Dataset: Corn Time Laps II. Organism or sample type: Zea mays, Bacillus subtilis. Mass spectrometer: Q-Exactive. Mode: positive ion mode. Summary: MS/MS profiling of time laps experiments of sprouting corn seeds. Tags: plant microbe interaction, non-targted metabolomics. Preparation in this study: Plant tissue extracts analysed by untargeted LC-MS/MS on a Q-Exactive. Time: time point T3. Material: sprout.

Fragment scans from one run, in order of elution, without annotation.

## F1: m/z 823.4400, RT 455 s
75.0224  506; 89.9731  529; 101.9035  545; 156.9639  1342; 165.0271  604
176.1169  547; 185.9024  621; 281.7088  561; 325.2111  1301; 453.2385  820
475.2203  1115; 554.5002  613; 617.6602  661; 631.6422  727; 640.4033  627
680.2826  633; 755.4622  10000

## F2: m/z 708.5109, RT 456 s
327.0776  1063; 383.1406  2656; 439.2032  5073; 495.2657  10000; 496.2680  389
497.2721  474; 551.3286  4836; 553.3357  342; 607.3915  4839; 609.3976  335
663.4540  3755; 665.4619  234

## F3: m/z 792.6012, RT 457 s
130.1590  10000; 198.9743  1156; 792.5989  5244

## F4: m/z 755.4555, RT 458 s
91.9245  258; 104.0735  196; 123.0017  200; 124.9372  803; 156.9639  1788
196.9945  272; 325.2105  1913; 409.3249  234; 453.2371  1459; 475.2171  2573
687.4439  1731; 691.7503  248; 755.4598  10000

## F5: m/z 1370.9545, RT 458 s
327.0782  513; 383.1402  1960; 439.2029  5034; 440.2071  245; 495.2655  10000
496.2680  411; 551.3283  4705; 607.3906  5674; 663.4532  7715; 664.4533  694
665.4564  230; 708.5096  536

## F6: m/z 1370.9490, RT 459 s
327.0777  312; 349.0081  225; 372.8971  209; 376.8137  224; 381.8158  231
383.1410  2123; 439.2036  5796; 495.1982  429; 495.2660  10000; 496.2753  268
551.3281  5537; 552.3335  462; 562.4764  255; 563.1447  245; 587.8585  233
605.3851  230; 607.3912  5864; 628.8814  251; 663.4544  9150; 664.4589  743
707.4392  319; 708.5089  918; 832.2025  292

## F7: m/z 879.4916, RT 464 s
81.0700  312; 95.0856  303; 268.9795  528; 286.9899  10000; 304.9993  404
461.2058  441; 575.5042  349; 576.5068  1313; 602.5215  287; 879.4973  2620
